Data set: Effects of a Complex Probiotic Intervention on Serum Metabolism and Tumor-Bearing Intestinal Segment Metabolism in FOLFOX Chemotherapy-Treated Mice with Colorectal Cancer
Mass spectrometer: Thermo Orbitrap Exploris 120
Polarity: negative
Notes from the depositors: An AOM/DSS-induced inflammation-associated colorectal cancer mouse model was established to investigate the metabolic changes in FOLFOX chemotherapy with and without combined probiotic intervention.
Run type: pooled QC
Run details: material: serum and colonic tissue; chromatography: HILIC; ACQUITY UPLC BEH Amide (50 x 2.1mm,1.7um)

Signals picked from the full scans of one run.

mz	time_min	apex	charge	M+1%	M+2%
622.914	3.42	4.5e5	-	-	-
434.947	3.42	4.3e5	-	-	-
610.933	3.42	4.1e5	-	-	-
720.949	3.42	3.6e5	-	-	-
142.995	3.42	3.0e5	-	-	-
630.929	3.42	2.4e5	-	-	-
589.928	3.42	2.2e5	-	-	-
581.912	3.42	2.0e5	-	-	-
556.942	3.42	2.0e5	-	-	-
540.911	3.42	1.8e5	-	-	-
716.897	3.42	1.7e5	-	-	-
826.911	3.42	1.6e5	-	-	-
757.899	3.42	1.6e5	-	-	-
601.907	3.42	1.5e5	-	-	-
634.894	3.42	1.4e5	-	-	-
121.029	3.43	1.1e6	-	-	-
638.945	3.43	4.7e5	-	-	-
259.129	3.43	2.9e5	-	-	-
249.996	3.43	2.1e5	-	-	-
566.468	3.43	1.9e5	-	-	-
728.877	3.43	1.8e5	-	-	-
662.907	3.43	1.6e5	-	-	-
565.967	3.44	6.2e5	-	-	-
239.076	3.44	5.4e5	-	-	-
227.066	3.44	4.2e5	-	-	-
202.083	3.44	4.0e5	-	-	-
618.949	3.44	3.8e5	-	-	-
594.959	3.44	1.9e5	-	-	-
606.939	3.44	1.7e5	-	-	-
156.027	3.45	1.1e6	-	-	-
232.093	3.45	5.0e5	-	-	-
241.093	3.45	3.1e5	-	-	-
225.098	3.45	2.3e5	-	-	-
320.033	3.45	1.8e5	-	-	-
309.039	3.45	1.7e5	-	-	-
524.994	3.45	1.6e5	-	-	-
238.030	3.45	1.6e5	-	-	-
305.044	3.46	3.6e5	-	-	-
341.108	3.46	2.8e5	-	-	-
404.103	3.46	1.7e5	-	-	-
565.938	3.46	1.5e5	-	-	-
161.056	3.47	7.3e5	-	-	-
243.123	3.47	2.2e5	-	-	-
246.033	3.47	1.8e5	-	-	-
614.928	3.47	1.5e5	-	-	-
116.928	3.48	2.1e5	-	-	-
472.002	3.48	1.9e5	-	-	-
466.952	3.48	1.8e5	-	-	-
495.964	3.48	1.7e5	-	-	-
248.998	3.50	3.2e5	-	-	-
262.954	3.50	2.6e5	-	-	-
164.038	3.50	2.4e5	-	-	-
548.955	3.50	2.0e5	-	-	-
630.958	3.50	1.9e5	-	-	-
242.114	3.50	1.5e5	-	-	-
105.037	3.51	8.1e5	-	-	-
218.077	3.51	6.4e5	-	-	-
204.033	3.51	5.8e5	-	-	-
426.960	3.51	3.4e5	-	-	-
344.957	3.51	2.7e5	-	-	-
389.999	3.51	2.3e5	-	-	-
194.905	3.51	2.0e5	-	-	-
331.001	3.51	1.7e5	-	-	-
166.996	3.51	1.5e5	-	-	-
429.992	3.51	1.5e5	-	-	-
236.004	3.52	3.3e5	-	-	-
273.119	3.52	3.2e5	-	-	-
301.043	3.52	1.7e5	-	-	-
447.033	3.52	1.7e5	-	-	-
118.050	3.53	1.9e6	-	-	-
390.100	3.53	5.5e5	-	-	-
472.104	3.53	2.3e5	-	-	-
743.042	3.53	1.7e5	-	-	-
228.098	3.53	1.6e5	-	-	-
683.021	3.53	1.6e5	-	-	-
473.072	3.54	1.2e6	1	16	-
413.051	3.54	9.6e5	1	11	-
331.049	3.54	8.6e5	1	9	-
495.054	3.54	6.0e5	-	-	-
202.082	3.54	5.6e5	-	-	-
555.075	3.54	5.2e5	1	18	-
581.102	3.54	3.9e5	-	-	-
579.036	3.54	3.8e5	-	-	-
371.041	3.54	3.7e5	-	-	-
497.034	3.54	3.5e5	-	-	-
661.039	3.54	3.0e5	-	-	-
665.084	3.54	2.4e5	-	-	-
286.101	3.54	2.4e5	-	-	-
577.057	3.54	2.4e5	-	-	-
229.043	3.54	2.3e5	-	-	-
429.025	3.54	2.1e5	-	-	-
571.129	3.54	2.0e5	-	-	-
637.078	3.54	1.9e5	-	-	-
747.087	3.54	1.9e5	-	-	-
583.081	3.54	1.8e5	-	-	-
723.126	3.54	1.7e5	-	-	-
261.054	3.54	1.7e5	-	-	-
439.079	3.54	1.6e5	-	-	-
511.028	3.54	1.5e5	-	-	-
357.075	3.54	1.5e5	-	-	-
167.043	3.55	2.0e6	1	6	-
249.046	3.55	1.9e6	1	9	-
391.069	3.55	1.6e6	1	13	6
309.067	3.55	1.5e6	1	10	-
395.114	3.55	1.3e6	-	-	-
127.051	3.55	1.2e6	-	-	-
477.117	3.55	1.1e6	1	15	-
559.120	3.55	7.4e5	1	19	-
499.099	3.55	5.8e5	-	-	-
481.162	3.55	5.1e5	-	-	-
417.096	3.55	5.0e5	-	-	-
563.165	3.55	4.7e5	-	-	-
335.094	3.55	4.6e5	-	-	-
645.168	3.55	3.8e5	-	-	-
528.203	3.55	3.6e5	-	-	-
641.123	3.55	3.4e5	-	-	-
319.077	3.55	2.7e5	-	-	-
146.059	3.55	2.5e5	-	-	-
282.119	3.55	2.3e5	-	-	-
265.020	3.55	2.2e5	-	-	-
347.022	3.55	2.0e5	-	-	-
337.088	3.55	1.6e5	-	-	-
329.085	3.55	1.5e5	-	-	-
102.056	3.56	8.0e5	-	-	-
142.998	3.56	3.9e5	-	-	-
518.094	3.56	2.6e5	-	-	-
436.091	3.56	2.5e5	-	-	-
346.053	3.56	2.3e5	-	-	-
354.088	3.56	1.5e5	-	-	-
540.075	3.56	1.5e5	-	-	-
600.097	3.56	1.5e5	-	-	-
156.004	3.56	1.5e5	-	-	-
216.023	3.57	1.8e6	-	-	-
299.096	3.57	1.4e6	1	9	-
231.059	3.57	1.4e6	-	-	-
258.070	3.57	1.0e6	1	9	-
186.038	3.57	8.8e5	1	6	-
432.046	3.57	3.0e5	-	-	-
285.081	3.57	3.0e5	-	-	-
463.102	3.57	2.7e5	-	-	-
350.043	3.57	2.7e5	-	-	-
381.099	3.57	2.6e5	-	-	-
144.027	3.57	2.2e5	-	-	-
290.022	3.57	2.2e5	-	-	-
295.051	3.57	2.0e5	-	-	-
296.061	3.57	1.9e5	-	-	-
487.176	3.57	1.9e5	-	-	-
545.104	3.57	1.8e5	-	-	-
372.025	3.57	1.8e5	-	-	-
278.051	3.57	1.8e5	-	-	-
153.027	3.57	1.7e5	-	-	-
108.093	3.57	1.6e5	-	-	-
514.049	3.57	1.6e5	-	-	-
268.040	3.57	1.5e5	-	-	-
213.048	3.58	7.0e5	-	-	-
245.113	3.58	6.4e5	-	-	-
259.104	3.58	4.7e5	-	-	-
377.054	3.58	3.0e5	-	-	-
317.034	3.58	2.5e5	-	-	-
459.057	3.58	2.5e5	-	-	-
245.088	3.58	2.2e5	-	-	-
399.036	3.58	2.0e5	-	-	-
481.039	3.58	1.4e5	-	-	-
218.066	3.60	6.1e5	-	-	-
211.083	3.60	4.2e5	-	-	-
235.030	3.60	3.0e5	-	-	-
188.067	3.61	8.2e5	-	-	-
197.033	3.61	7.1e5	-	-	-
445.129	3.61	6.1e5	1	16	-
145.050	3.61	3.1e5	-	-	-
270.070	3.61	1.6e5	-	-	-
200.056	3.62	2.0e5	-	-	-
243.061	3.62	1.9e5	-	-	-
245.075	3.62	1.8e5	-	-	-
231.098	3.63	6.2e5	-	-	-
244.166	3.63	2.8e5	-	-	-
296.051	3.63	1.7e5	-	-	-
254.014	3.64	8.4e5	1	8	-
77.054	3.64	8.0e5	-	-	-
495.168	3.64	6.6e5	1	18	-
102.027	3.64	3.2e5	-	-	-
120.038	3.64	3.1e5	-	-	-
225.029	3.64	1.7e5	-	-	-
365.030	3.64	1.6e5	-	-	-
131.034	3.65	1.1e6	-	-	-
404.103	3.65	2.8e5	-	-	-
383.113	3.65	2.1e5	-	-	-
299.005	3.65	1.6e5	-	-	-
73.029	3.66	1.6e6	-	-	-
215.032	3.66	1.4e6	-	-	-
367.103	3.66	1.3e6	-	-	-
359.118	3.66	6.8e5	-	-	-
99.008	3.66	5.7e5	-	-	-
217.029	3.66	4.3e5	-	-	-
283.028	3.66	3.7e5	-	-	-
299.016	3.66	3.3e5	-	-	-
120.029	3.66	2.1e5	-	-	-
330.058	3.66	2.1e5	-	-	-
264.024	3.66	1.8e5	-	-	-
321.079	3.66	1.7e5	-	-	-
480.121	3.67	1.5e6	1	18	-
200.032	3.67	1.1e6	-	-	-
195.050	3.67	9.7e5	1	7	-
154.062	3.67	9.0e5	-	-	-
267.071	3.67	8.9e5	1	11	-
298.113	3.67	7.8e5	-	-	-
113.035	3.67	5.7e5	-	-	-
362.084	3.67	3.9e5	-	-	-
76.039	3.67	3.9e5	-	-	-
274.990	3.67	2.8e5	-	-	-
225.060	3.67	2.8e5	-	-	-
496.095	3.67	2.6e5	-	-	-
317.000	3.67	2.4e5	-	-	-
484.166	3.67	2.4e5	-	-	-
436.074	3.67	2.2e5	-	-	-
232.045	3.67	1.6e5	-	-	-
177.040	3.67	1.4e5	-	-	-
159.029	3.67	1.4e5	-	-	-
253.008	3.69	1.8e6	-	-	-
753.280	3.69	8.0e5	-	-	-
402.163	3.69	6.6e5	-	-	-
414.092	3.69	4.7e5	-	-	-
256.095	3.69	4.2e5	-	-	-
659.264	3.69	2.9e5	-	-	-
279.024	3.69	2.6e5	-	-	-
267.024	3.69	1.5e5	-	-	-
171.006	3.70	1.3e6	-	-	-
595.199	3.70	9.8e5	1	20	-
657.198	3.70	8.9e5	1	36	-
1087.421	3.70	8.2e5	-	-	-
912.322	3.70	7.6e5	1	35	-
318.095	3.70	7.0e5	-	-	-
914.299	3.70	6.1e5	1	49	-
575.196	3.70	5.7e5	-	-	-
513.195	3.70	5.5e5	-	-	-
576.192	3.70	5.0e5	-	-	-
852.301	3.70	4.2e5	-	-	-
388.147	3.70	3.8e5	-	-	-
770.297	3.70	3.7e5	-	-	-
597.178	3.70	3.6e5	1	32	-
361.136	3.70	3.4e5	-	-	-
155.020	3.70	3.1e5	-	-	-
197.021	3.70	3.0e5	-	-	-
611.172	3.70	2.0e5	-	-	-
671.194	3.70	2.0e5	-	-	-
257.042	3.70	1.9e5	-	-	-
245.088	3.70	1.9e5	-	-	-
645.249	3.70	1.8e5	-	-	-
854.278	3.70	1.4e5	-	-	-
292.071	3.70	1.4e5	-	-	-
211.996	3.71	1.7e6	-	-	-
319.090	3.71	1.7e6	-	-	-
302.100	3.71	1.4e6	1	11	-
431.189	3.71	5.8e5	-	-	-
559.201	3.71	4.9e5	-	-	-
187.108	3.71	4.1e5	-	-	-
400.097	3.71	3.8e5	-	-	-
131.082	3.71	3.5e5	-	-	-
253.049	3.71	3.4e5	-	-	-
338.097	3.71	3.4e5	-	-	-
354.071	3.71	2.4e5	-	-	-
324.092	3.72	6.4e5	1	14	-
210.053	3.72	5.5e5	-	-	-
228.063	3.72	5.4e5	-	-	-
130.050	3.72	4.5e5	-	-	-
123.902	3.72	4.1e5	-	-	-
180.054	3.72	4.0e5	-	-	-
114.019	3.72	3.9e5	-	-	-
431.142	3.72	3.9e5	-	-	-
85.029	3.72	3.0e5	-	-	-
345.094	3.72	2.0e5	-	-	-
125.899	3.72	1.9e5	-	-	-
296.050	3.73	1.4e6	1	8	-
425.129	3.73	8.5e5	-	-	-
231.061	3.73	6.7e5	-	-	-
457.134	3.73	4.2e5	-	-	-
227.043	3.73	3.4e5	-	-	-
378.053	3.73	3.3e5	-	-	-
275.087	3.73	3.3e5	-	-	-
156.030	3.73	2.0e5	-	-	-
236.029	3.73	1.9e5	-	-	-
239.034	3.73	1.7e5	-	-	-
275.098	3.73	1.4e5	-	-	-
562.090	3.74	1.4e6	-	-	-
217.046	3.74	1.1e6	-	-	-
409.161	3.74	1.0e6	-	-	-
78.959	3.74	3.5e5	-	-	-
152.995	3.74	3.2e5	-	-	-
181.985	3.74	2.3e5	-	-	-
312.024	3.74	1.6e5	-	-	-
666.140	3.75	2.0e6	1	19	-
151.056	3.75	1.7e6	-	-	-
620.119	3.75	1.7e6	1	17	-
191.019	3.75	1.4e6	-	-	-
134.049	3.75	1.3e6	-	-	-
688.121	3.75	1.3e6	-	-	-
361.100	3.75	1.3e6	1	13	-
399.056	3.75	1.0e6	1	13	-
107.066	3.75	9.7e5	-	-	-
552.117	3.75	9.5e5	-	-	-
299.025	3.75	9.1e5	-	-	-
135.980	3.75	8.7e5	-	-	-
467.058	3.75	7.9e5	1	36	-
558.131	3.75	7.7e5	1	12	-
626.133	3.75	7.2e5	-	-	-
556.162	3.75	5.8e5	-	-	-
642.103	3.75	5.5e5	-	-	-
305.044	3.75	5.4e5	-	-	-
230.066	3.75	5.3e5	-	-	-
367.114	3.75	5.3e5	-	-	-
636.093	3.75	5.0e5	-	-	-
857.156	3.75	4.5e5	-	-	-
147.042	3.75	4.1e5	-	-	-
293.098	3.75	4.0e5	-	-	-
568.090	3.75	3.9e5	-	-	-
299.111	3.75	3.5e5	-	-	-
704.095	3.75	3.4e5	1	35	-
215.045	3.75	3.1e5	-	-	-
811.137	3.75	2.9e5	-	-	-
151.062	3.75	2.9e5	-	-	-
789.152	3.75	2.9e5	-	-	-
166.014	3.75	2.9e5	-	-	-
336.049	3.75	2.7e5	-	-	-
536.062	3.75	2.6e5	-	-	-
404.088	3.75	2.4e5	-	-	-
183.970	3.75	2.0e5	-	-	-
226.995	3.75	1.9e5	-	-	-
795.167	3.75	1.8e5	-	-	-
209.029	3.75	1.8e5	-	-	-
130.998	3.75	1.8e5	-	-	-
273.071	3.75	1.7e5	-	-	-
549.061	3.75	1.7e5	-	-	-
648.115	3.75	1.4e5	-	-	-
337.061	3.76	1.7e6	1	10	-
405.064	3.76	1.6e6	1	12	-
343.075	3.76	1.4e6	-	-	-
304.060	3.76	1.3e6	1	9	-
136.964	3.76	1.0e6	-	-	-
574.100	3.76	9.5e5	1	16	-
327.107	3.76	8.6e5	-	-	-
228.048	3.76	7.2e5	-	-	-
243.061	3.76	6.7e5	-	-	-
331.054	3.76	6.6e5	-	-	-
411.077	3.76	5.9e5	-	-	-
580.113	3.76	5.4e5	-	-	-
285.012	3.76	5.0e5	-	-	-
288.119	3.76	5.0e5	-	-	-
353.036	3.76	4.9e5	-	-	-
488.160	3.76	4.7e5	-	-	-
596.084	3.76	3.9e5	-	-	-
506.098	3.76	3.6e5	-	-	-
590.072	3.76	3.6e5	-	-	-
421.038	3.76	3.1e5	-	-	-
349.089	3.76	2.9e5	-	-	-
245.970	3.76	2.7e5	-	-	-
494.174	3.76	2.7e5	-	-	-
320.091	3.76	2.2e5	-	-	-
327.058	3.76	2.1e5	-	-	-
316.042	3.76	2.0e5	-	-	-
334.006	3.76	2.0e5	-	-	-
490.129	3.76	1.8e5	-	-	-
317.027	3.76	1.8e5	-	-	-
281.017	3.76	1.7e5	-	-	-
743.134	3.76	1.7e5	-	-	-
602.095	3.76	1.6e5	-	-	-
427.051	3.76	1.5e5	-	-	-
319.042	3.76	1.5e5	-	-	-
228.036	3.76	1.5e5	-	-	-
484.114	3.76	1.5e5	-	-	-
231.022	3.77	1.9e6	1	6	-
168.027	3.77	1.9e6	1	6	-
241.011	3.77	1.1e6	-	-	-
250.030	3.77	9.7e5	-	-	-
160.024	3.77	8.6e5	-	-	-
237.036	3.77	8.2e5	-	-	-
365.057	3.77	5.4e5	-	-	-
266.004	3.77	4.9e5	-	-	-
404.103	3.77	4.0e5	-	-	-
512.111	3.77	3.1e5	-	-	-
528.081	3.77	3.0e5	-	-	-
234.062	3.77	2.8e5	-	-	-
253.004	3.77	2.8e5	-	-	-
375.017	3.77	2.7e5	-	-	-
534.093	3.77	2.6e5	-	-	-
305.134	3.77	2.5e5	-	-	-
381.031	3.77	2.3e5	-	-	-
272.017	3.77	2.0e5	-	-	-
184.001	3.77	1.7e5	-	-	-
256.044	3.79	3.7e5	-	-	-
332.033	3.79	2.6e5	-	-	-
259.056	3.79	2.2e5	-	-	-
538.102	3.79	2.0e5	-	-	-
247.093	3.80	9.8e5	1	11	-
307.078	3.80	9.6e5	-	-	-
369.066	3.80	9.2e5	-	-	-
323.045	3.80	8.4e5	-	-	-
380.059	3.80	4.5e5	-	-	-
217.082	3.80	4.0e5	-	-	-
345.027	3.80	4.0e5	-	-	-
329.060	3.80	3.2e5	-	-	-
